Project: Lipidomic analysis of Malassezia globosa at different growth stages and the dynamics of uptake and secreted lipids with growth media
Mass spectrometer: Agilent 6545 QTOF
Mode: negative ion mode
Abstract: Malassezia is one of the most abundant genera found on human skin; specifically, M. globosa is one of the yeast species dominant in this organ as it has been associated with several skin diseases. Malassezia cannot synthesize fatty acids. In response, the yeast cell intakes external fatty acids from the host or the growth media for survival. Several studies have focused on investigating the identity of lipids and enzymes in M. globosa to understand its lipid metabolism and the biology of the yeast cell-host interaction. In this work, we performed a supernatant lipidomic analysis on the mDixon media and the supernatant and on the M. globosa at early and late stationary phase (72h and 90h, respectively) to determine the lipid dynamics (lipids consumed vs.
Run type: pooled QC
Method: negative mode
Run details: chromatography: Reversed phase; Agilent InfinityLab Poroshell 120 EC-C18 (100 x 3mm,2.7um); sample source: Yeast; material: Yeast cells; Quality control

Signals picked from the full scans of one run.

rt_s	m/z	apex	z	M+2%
45	125.900	3.6e3	-	-
45	146.966	3.4e3	-	-
47	462.287	4.6e4	1	-
47	229.021	5.8e3	1	-
48	187.098	1.0e4	1	-
48	287.045	3.5e3	1	-
49	442.261	5.4e3	1	-
49	434.999	1.9e4	-	-
49	112.986	1.6e4	-	-
49	136.862	4.9e3	-	-
49	559.020	3.7e3	1	83
50	653.003	3.7e4	1	48
50	651.005	2.7e4	1	-
50	374.997	2.1e4	1	57
50	356.982	1.3e4	1	90
50	492.298	1.2e4	1	8
50	436.997	1.0e4	-	-
50	650.009	6.2e3	-	-
50	374.001	6.0e3	-	-
50	656.998	4.6e3	1	-
50	348.003	4.3e3	-	-
50	321.006	2.5e5	1	64
50	152.035	4.1e4	1	2
50	325.000	2.4e4	1	3
50	257.034	1.6e4	1	27
50	348.999	1.4e4	1	50
50	151.027	1.4e4	-	-
50	201.113	9.7e3	-	-
50	121.029	7.8e3	1	-
50	347.002	7.8e3	-	-
50	194.046	6.9e3	-	-
50	303.003	6.3e3	1	15
50	437.013	5.1e3	1	39
50	360.977	5.0e3	1	-
50	176.036	4.9e3	-	-
50	435.016	4.9e3	-	-
50	384.002	1.2e4	1	69
50	436.015	4.0e3	-	-
51	464.304	4.3e5	1	6
51	489.102	9.8e3	1	65
51	786.315	9.1e3	1	69
51	951.594	5.7e3	1	20
51	213.114	5.3e3	-	-
51	929.613	9.0e4	1	19
51	508.311	4.0e3	1	-
51	159.103	1.7e4	1	-
51	113.097	4.4e3	-	-
52	451.272	1.2e4	1	-
52	913.617	1.0e4	1	20
52	362.970	9.2e3	1	17
52	405.266	8.6e3	-	-
52	394.997	4.8e3	1	-
52	448.308	7.1e4	1	5
53	911.601	5.6e3	1	-
53	215.129	5.7e3	1	-
53	446.293	1.8e5	1	-
53	490.300	3.4e3	-	-
54	893.591	2.0e4	1	-
54	312.183	1.0e4	1	-
54	421.261	6.4e3	1	-
54	509.288	5.1e3	1	-
54	854.581	4.9e4	1	19
54	227.129	8.6e3	1	-
54	311.170	6.4e3	-	-
54	242.177	3.3e3	-	-
54	139.008	3.3e3	-	-
55	407.284	4.8e5	-	-
55	815.571	2.3e5	1	14
55	408.286	2.3e5	1	2
55	453.288	1.9e5	1	5
55	443.259	1.7e4	-	-
55	451.289	1.0e4	1	-
55	470.277	9.0e3	1	-
55	325.185	7.3e3	1	12
55	841.567	6.1e3	1	46
55	445.256	5.8e3	-	-
55	159.009	5.7e3	-	-
55	339.201	5.7e3	1	20
55	837.550	5.0e3	1	24
55	300.183	4.7e3	1	-
55	859.577	4.2e3	1	23
55	733.474	3.8e3	1	-
55	829.549	3.7e3	1	-
55	481.283	3.6e3	-	-
55	293.180	3.3e3	1	-
55	444.274	4.8e3	1	-
55	265.149	3.3e3	-	-
55	185.119	9.4e3	1	-
56	492.298	7.8e4	1	6
56	478.319	2.1e4	1	-
56	173.119	8.0e3	1	-
56	985.603	3.8e3	1	26
56	158.012	3.4e3	-	-
56	329.235	5.8e4	1	3
57	476.303	1.7e4	-	-
57	430.298	1.6e4	1	-
57	498.291	3.3e3	1	-
57	506.314	2.3e4	1	9
57	229.145	5.7e3	1	-
57	423.277	3.7e3	1	-
